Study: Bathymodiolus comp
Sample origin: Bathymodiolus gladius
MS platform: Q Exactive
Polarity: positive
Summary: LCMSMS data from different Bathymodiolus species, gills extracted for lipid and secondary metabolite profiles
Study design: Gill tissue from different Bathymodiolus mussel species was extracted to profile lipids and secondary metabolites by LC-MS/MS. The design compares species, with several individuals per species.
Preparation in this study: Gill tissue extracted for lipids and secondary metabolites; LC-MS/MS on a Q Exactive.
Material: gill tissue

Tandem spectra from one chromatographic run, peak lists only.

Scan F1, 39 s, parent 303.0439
m/z	80.9484	82.9454	98.9194	112.8960	140.0681	141.0718	156.0421	169.9858	184.9797	185.9618	186.0607	186.9641	187.9579	204.0716	219.9845	220.9813	241.2354	262.0077
Relative intensity	18	6	3	2	100	3	28	4	5	46	2	3	7	3	4	7	4	5

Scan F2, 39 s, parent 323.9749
m/z	59.0612	74.0972	80.9485	82.9455	96.9223	98.9195	112.8960	118.0865	138.9063	140.0682	140.9034	141.0718	156.0422	169.9858	187.9575	198.8627	265.0701	265.9062
Relative intensity	3	2	50	17	3	2	2	2	1	100	1	4	2	13	2	2	6	1

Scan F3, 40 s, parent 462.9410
m/z	74.0971	80.9484	82.9454	96.9222	98.9194	112.8960	114.8933	140.0682	141.0718	156.0421	169.9858	171.9809	185.9615	201.9360	227.9443	257.1473	287.9006	316.9823
Relative intensity	2	7	3	9	3	9	3	100	5	14	43	2	7	2	2	4	3	3

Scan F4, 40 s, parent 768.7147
m/z	74.0971	96.9221	98.9191	112.8961	114.8932	140.0682	141.0719	156.0421	157.0459	158.0400	166.0836	169.9855	185.9606	201.9357	257.1469	303.8750	316.9840	332.9571
Relative intensity	6	6	2	7	4	100	5	71	3	5	2	7	15	7	8	2	3	3

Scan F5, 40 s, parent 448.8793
m/z	59.0612	80.9484	82.9455	96.9222	98.9194	112.8961	140.0682	156.0421	169.9858	185.9609	196.8657	201.9360	206.8937	257.1472	258.0948	316.9827	331.9765	332.9581
Relative intensity	8	26	5	24	11	8	100	38	90	77	4	10	4	3	3	5	4	16

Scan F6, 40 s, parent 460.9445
m/z	74.0970	80.9484	82.9454	90.9771	96.9222	98.9193	112.8960	140.0681	141.0718	156.0421	169.9857	171.9809	180.8945	185.9612	227.9440	257.1469	285.9037	287.9006
Relative intensity	2	10	4	2	7	4	7	100	4	16	41	2	3	4	3	2	4	3

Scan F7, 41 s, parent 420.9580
m/z	80.9484	82.9454	96.9223	98.9195	112.8961	114.8933	140.0682	141.0719	156.0421	157.0458	158.0399	164.9206	169.9858	185.9613	186.9634	187.9577	257.1471	303.1400
Relative intensity	13	5	9	8	7	3	100	6	46	3	5	3	40	38	3	9	3	5

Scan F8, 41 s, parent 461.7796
m/z	74.0971	80.9484	82.9454	96.9222	98.9194	112.8960	114.8933	140.0682	141.0718	156.0422	169.9859	180.8946	185.9614	201.9356	227.9442	257.1469	285.9037	287.9007
Relative intensity	2	10	4	7	4	7	3	100	5	17	57	3	3	2	5	4	5	4

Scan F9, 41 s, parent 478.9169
m/z	80.9485	82.9455	96.9222	98.9195	112.8960	114.8933	140.0683	141.0719	156.0422	157.0458	158.0400	169.9859	185.9608	186.9633	187.9577	201.9364	257.1474	316.9834
Relative intensity	14	5	12	7	9	3	100	6	54	3	4	49	59	3	8	3	5	5

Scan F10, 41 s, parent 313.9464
m/z	74.0971	80.9484	82.9454	138.9064	140.0681	140.9035	141.0717	164.9206	166.0839	166.9156	169.9858	185.9620	187.9578	196.8673	198.8627	232.9992	257.1470	274.0257
Relative intensity	2	31	11	1	100	1	4	3	4	2	2	16	5	3	2	4	4	2

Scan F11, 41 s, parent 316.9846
m/z	59.0611	80.9484	82.9455	96.9222	112.8960	134.0189	140.0682	140.9035	141.0718	153.9909	156.0421	169.9858	180.8947	185.9619	201.9361	234.0005	234.9971	257.1470
Relative intensity	1	17	10	7	3	2	39	1	3	2	3	100	2	15	9	1	2	2

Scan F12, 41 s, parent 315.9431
m/z	80.9485	82.9455	96.9223	140.0682	141.0718	153.9910	169.9859	180.8946	184.9798	185.9621	187.9579	200.0059	232.9994	234.0006	234.9975	257.1472	274.0253	275.0247
Relative intensity	22	12	5	100	6	2	71	1	2	11	2	2	9	4	2	8	4	3

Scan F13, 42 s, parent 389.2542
m/z	59.0611	80.9484	82.9454	90.9771	96.9222	98.9193	118.0863	140.0681	153.9907	156.0421	164.9201	169.9857	184.9794	185.9614	201.9362	273.9368	331.9762	389.2506
Relative intensity	3	35	6	6	27	11	2	33	5	10	2	14	2	6	2	2	5	100

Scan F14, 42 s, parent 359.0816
m/z	80.9484	82.9454	96.9222	112.8960	114.8932	140.0682	153.9908	156.0420	164.9206	169.9858	180.8945	184.9796	185.9614	186.0611	204.0717	300.0410	318.0518	319.0533
Relative intensity	35	4	30	6	4	31	4	4	7	40	4	4	100	23	26	6	28	5

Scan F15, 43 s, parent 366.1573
m/z	59.0611	80.9484	82.9455	96.9223	98.9194	112.8961	114.8934	134.0189	140.0682	156.0421	164.9207	169.9858	180.8947	185.9616	187.9577	201.9363	249.0755	250.0770
Relative intensity	7	41	15	31	13	23	17	13	52	47	9	53	13	18	15	12	100	8

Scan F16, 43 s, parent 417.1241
m/z	80.9484	82.9455	96.9222	98.9193	112.8960	114.8933	140.0682	156.0421	164.9205	169.9858	180.8945	185.9612	204.0718	240.2322	300.9875	303.1399	304.1417	318.0518
Relative intensity	31	6	55	10	16	9	67	23	7	41	7	100	5	5	6	75	9	11

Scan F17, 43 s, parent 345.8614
m/z	74.0971	80.9484	82.9454	90.9771	96.9222	98.9193	112.8959	114.8933	140.0681	141.0718	153.9910	156.0421	169.9858	170.9887	171.9810	180.8947	182.0785	227.9428
Relative intensity	2	13	8	5	8	3	3	2	100	6	1	9	93	2	5	1	1	2

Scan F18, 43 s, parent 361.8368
m/z	74.0970	80.9484	82.9454	96.9222	98.9193	112.8959	120.0034	140.0681	141.0718	156.0421	157.0458	169.9857	185.9612	186.9632	187.9575	293.1107	303.1397	320.0499
Relative intensity	2	13	5	11	8	3	3	100	5	34	3	16	89	3	10	2	5	3

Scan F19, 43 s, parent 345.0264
m/z	74.0971	80.9484	82.9454	90.9771	96.9222	98.9193	112.8960	114.8935	140.0681	141.0717	153.9909	156.0421	169.9656	169.9857	170.9890	171.9807	182.0786	227.9426
Relative intensity	2	11	6	4	4	3	4	1	100	3	1	6	1	43	2	2	1	1

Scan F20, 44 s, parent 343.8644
m/z	80.9484	82.9454	90.9771	96.9222	98.9194	112.8960	140.0681	153.9908	156.0421	160.0343	169.9857	170.9890	180.8945	185.9621	196.8687	217.9106	226.2105	227.9431
Relative intensity	20	6	7	8	4	4	67	4	8	1	100	2	9	1	4	2	1	3

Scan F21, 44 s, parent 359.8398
m/z	80.9484	82.9455	96.9222	98.9194	112.8960	140.0682	153.9910	156.0421	164.9206	166.0838	169.9858	185.9613	186.0609	196.8684	204.0716	225.2074	318.0520	319.0524
Relative intensity	16	4	28	6	6	56	4	27	4	3	43	100	8	3	9	4	7	3

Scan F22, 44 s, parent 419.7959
m/z	80.9484	82.9454	96.9222	98.9194	112.8960	118.0865	120.0033	140.0681	141.0718	156.0421	157.0458	158.0401	169.9858	185.9611	187.9574	241.2357	257.1471	303.1399
Relative intensity	9	3	16	8	6	4	4	100	6	57	4	3	38	48	5	5	7	18

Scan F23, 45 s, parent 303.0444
m/z	74.0971	80.9484	82.9454	98.9194	120.0034	140.0681	141.0716	156.0421	169.9858	185.1761	185.9617	186.0610	187.9578	204.0717	219.9846	220.9812	241.2356	262.0078
Relative intensity	2	8	2	3	5	100	4	38	4	3	21	2	3	3	3	4	6	3

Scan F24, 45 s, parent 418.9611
m/z	80.9484	96.9222	98.9194	112.8960	118.0865	120.0033	140.0682	141.0718	156.0421	169.9858	185.9610	219.0826	240.2321	241.2356	300.9874	301.2849	302.2878	303.1401
Relative intensity	4	10	6	4	25	3	100	4	55	24	22	5	42	6	3	15	3	4

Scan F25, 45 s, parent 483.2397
m/z	59.0612	80.9484	96.9222	112.8961	114.8935	140.0682	141.0717	156.0421	158.0399	169.9858	185.9608	201.9357	203.9326	219.0829	249.0754	250.0768	366.1544	367.1559
Relative intensity	7	7	12	12	7	92	5	50	7	23	27	27	5	11	100	11	75	12

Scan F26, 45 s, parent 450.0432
m/z	59.0612	74.0971	80.9484	96.9221	98.9194	112.8960	120.0035	140.0682	141.0717	156.0421	157.0460	169.9858	185.9608	187.9573	201.9359	219.0831	257.1473	332.9577
Relative intensity	9	2	4	3	2	3	2	100	4	43	2	18	19	3	4	2	2	3

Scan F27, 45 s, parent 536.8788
m/z	74.0971	96.9222	112.8961	120.0034	140.0682	141.0719	156.0422	157.0461	158.0399	169.9858	185.9606	201.9354	219.0828	235.0568	257.1471	300.9876	316.9836	332.9576
Relative intensity	3	3	3	2	100	5	44	2	3	21	23	7	5	3	10	2	6	3

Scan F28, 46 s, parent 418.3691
m/z	80.9483	96.9222	98.9194	112.8962	118.0865	140.0682	141.0716	153.9910	156.0421	169.9858	185.9611	219.0829	235.0569	240.2322	241.2356	300.9882	301.2849	302.2880
Relative intensity	2	4	2	2	43	100	3	2	41	12	14	9	4	71	5	2	29	3

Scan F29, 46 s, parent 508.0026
m/z	74.0971	96.9222	112.8960	120.0035	140.0682	141.0719	156.0422	157.0463	169.9859	185.9607	187.9572	201.9358	219.0832	235.0571	257.1474	316.9843	332.9586	388.1208
Relative intensity	2	2	3	2	100	4	54	2	20	21	2	5	5	3	4	3	4	4

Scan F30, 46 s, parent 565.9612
m/z	74.0971	112.8959	120.0036	140.0682	141.0720	156.0421	157.0460	158.0399	166.0838	169.9858	185.9605	201.9355	219.0829	235.0568	257.1472	300.9879	316.9848	332.9584
Relative intensity	3	2	2	100	4	48	2	2	1	15	14	5	7	4	6	3	5	2
